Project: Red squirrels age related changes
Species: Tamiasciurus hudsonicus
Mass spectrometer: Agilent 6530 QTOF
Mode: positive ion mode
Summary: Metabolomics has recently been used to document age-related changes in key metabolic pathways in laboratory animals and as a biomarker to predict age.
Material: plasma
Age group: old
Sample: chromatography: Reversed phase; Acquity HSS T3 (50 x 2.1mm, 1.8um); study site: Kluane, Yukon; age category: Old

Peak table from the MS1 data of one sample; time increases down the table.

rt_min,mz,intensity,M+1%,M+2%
22.38,484.436,6.0e3,31,-
22.38,462.301,4.5e3,-,-
22.38,341.267,3.5e3,-,-
22.38,824.990,3.0e3,95,-
22.38,304.655,1.7e4,11,-
22.38,552.326,8.3e3,-,-
22.38,556.334,6.2e3,44,25
22.38,313.640,5.6e3,-,-
22.38,577.828,5.3e3,-,-
22.38,140.995,4.8e3,-,-
22.38,552.820,4.5e3,-,-
22.38,586.313,4.5e3,54,-
22.39,143.959,1.7e4,-,-
22.39,371.294,1.4e4,27,-
22.39,184.986,1.3e4,-,-
22.39,84.960,1.1e4,-,-
22.39,385.293,7.3e3,29,-
22.39,99.970,6.1e3,-,-
22.39,305.162,5.5e3,34,-
22.39,141.961,4.7e3,-,-
22.39,335.256,4.6e3,-,-
22.40,429.309,1.6e4,-,-
22.40,553.325,6.7e3,62,-
22.40,528.821,4.2e3,-,-
22.40,471.345,3.9e3,33,-
22.41,343.192,1.1e4,20,-
22.41,473.348,5.1e3,-,-
22.42,551.313,1.1e4,45,-
22.42,551.813,6.0e3,-,-
22.42,548.813,3.0e3,-,-
22.43,802.001,2.0e4,89,-
22.43,810.987,9.8e3,89,-
22.43,517.374,5.3e3,-,-
22.43,354.410,7.8e3,-,-
22.43,809.986,3.9e3,74,-
22.45,550.816,1.1e4,45,-
22.45,805.006,6.4e3,94,-
22.45,780.977,5.2e3,43,-
22.45,605.425,4.9e3,-,-
22.46,289.642,1.6e4,31,-
22.46,520.808,6.2e3,-,-
22.46,649.447,4.8e3,40,-
22.46,693.477,4.2e3,39,-
22.46,989.660,4.1e3,61,-
22.46,737.503,3.0e3,54,-
22.47,290.641,6.7e3,39,-
22.47,528.328,5.2e3,-,-
22.47,970.671,3.5e3,70,-
22.47,795.996,3.4e3,98,-
22.48,536.365,7.8e3,-,-
22.48,455.353,7.3e3,35,-
22.48,288.642,5.5e3,34,-
22.48,521.340,5.1e3,-,-
22.48,280.264,4.5e3,-,-
22.48,513.359,1.5e4,-,-
22.48,186.981,6.0e3,-,-
22.48,514.354,5.2e3,-,-
22.48,617.279,4.5e3,-,-
22.48,141.960,4.3e3,-,-
22.48,606.308,3.6e3,59,-
22.50,367.191,1.8e4,24,44
22.50,308.191,7.6e3,-,-
22.50,326.165,5.7e3,-,-
22.50,566.331,5.0e3,-,-
22.50,267.165,4.7e3,-,-
22.50,560.329,4.7e3,-,-
22.50,543.321,4.0e3,-,-
22.51,535.331,1.8e4,44,-
22.51,438.299,1.3e4,-,-
22.51,305.661,5.2e3,-,-
22.51,989.678,5.1e3,67,-
22.51,388.759,3.8e3,-,-
22.51,600.326,3.2e3,-,-
22.51,401.266,3.0e3,37,-
22.52,304.155,7.1e3,38,-
22.52,792.996,5.5e3,79,-
22.52,789.995,5.0e3,86,-
22.52,197.119,4.3e3,-,-
22.53,355.283,1.9e4,24,-
22.53,339.288,1.2e4,-,-
22.53,325.274,1.1e4,-,-
22.53,283.641,1.0e4,32,-
22.53,783.997,8.2e3,87,-
22.53,451.792,7.4e3,-,-
22.53,538.815,7.3e3,94,-
22.53,372.311,6.3e3,-,-
22.53,263.236,5.8e3,-,-
22.53,445.792,5.6e3,48,-
22.53,787.005,4.7e3,84,-
22.53,605.278,4.5e3,-,-
22.53,284.639,4.4e3,-,-
22.53,305.154,3.4e3,-,-
22.53,468.309,1.8e4,31,-
22.53,357.296,5.7e3,-,-
22.53,251.200,4.7e3,-,-
22.53,490.292,4.4e3,-,-
22.53,977.654,3.2e3,57,-
22.54,256.263,1.4e4,25,-
22.54,991.702,6.1e3,-,-
22.54,557.325,5.2e3,52,-
